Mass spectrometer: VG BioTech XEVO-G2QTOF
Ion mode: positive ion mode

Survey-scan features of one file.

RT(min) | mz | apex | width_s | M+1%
3.55 | 757.202 | 4.2e2 | 1 | -
3.55 | 173.132 | 3.8e2 | 2 | -
3.55 | 182.990 | 3.4e2 | 2 | -
3.56 | 151.110 | 4.2e2 | 2 | -
3.56 | 440.113 | 3.6e2 | 1 | -
3.56 | 161.130 | 3.6e2 | 1 | -
3.56 | 225.148 | 5.3e2 | 3 | -
3.56 | 147.118 | 3.5e2 | 1 | -
3.56 | 208.139 | 6.7e2 | 1 | -
3.56 | 328.030 | 3.8e2 | 2 | -
3.56 | 182.985 | 5.3e2 | 3 | -
3.56 | 1345.363 | 3.8e2 | 3 | -
3.57 | 757.216 | 7.7e2 | 2 | -
3.57 | 433.117 | 4.2e2 | 1 | -
3.57 | 425.161 | 4.0e2 | 1 | -
3.57 | 380.101 | 3.8e2 | 3 | -
3.58 | 1345.344 | 5.7e2 | 1 | -
3.58 | 171.995 | 3.5e2 | 2 | -
3.58 | 493.155 | 5.2e2 | 1 | -
3.58 | 154.990 | 3.9e2 | 1 | -
3.58 | 1344.377 | 8.4e2 | 1 | -
3.58 | 181.085 | 4.3e2 | 2 | -
3.59 | 1343.391 | 4.6e2 | 1 | -
3.59 | 1344.358 | 9.0e2 | 3 | 37
3.59 | 493.150 | 4.5e2 | 1 | -
3.60 | 111.020 | 3.4e2 | 3 | -
3.60 | 186.957 | 9.2e2 | 12 | -
3.60 | 130.051 | 3.3e2 | 1 | -
3.60 | 339.109 | 7.3e2 | 2 | -
3.60 | 197.116 | 4.6e2 | 2 | -
3.61 | 141.959 | 4.2e2 | 0 | -
3.61 | 161.078 | 8.5e2 | 2 | -
3.61 | 1344.342 | 4.2e2 | 1 | -
3.61 | 647.194 | 3.3e2 | 1 | -
3.62 | 154.991 | 3.4e2 | 1 | -
3.62 | 146.058 | 3.4e2 | 2 | -
3.62 | 110.021 | 3.7e2 | 2 | -
3.62 | 354.115 | 8.2e2 | 1 | -
3.62 | 1343.366 | 3.5e2 | 1 | -
3.63 | 1343.341 | 6.4e2 | 1 | -
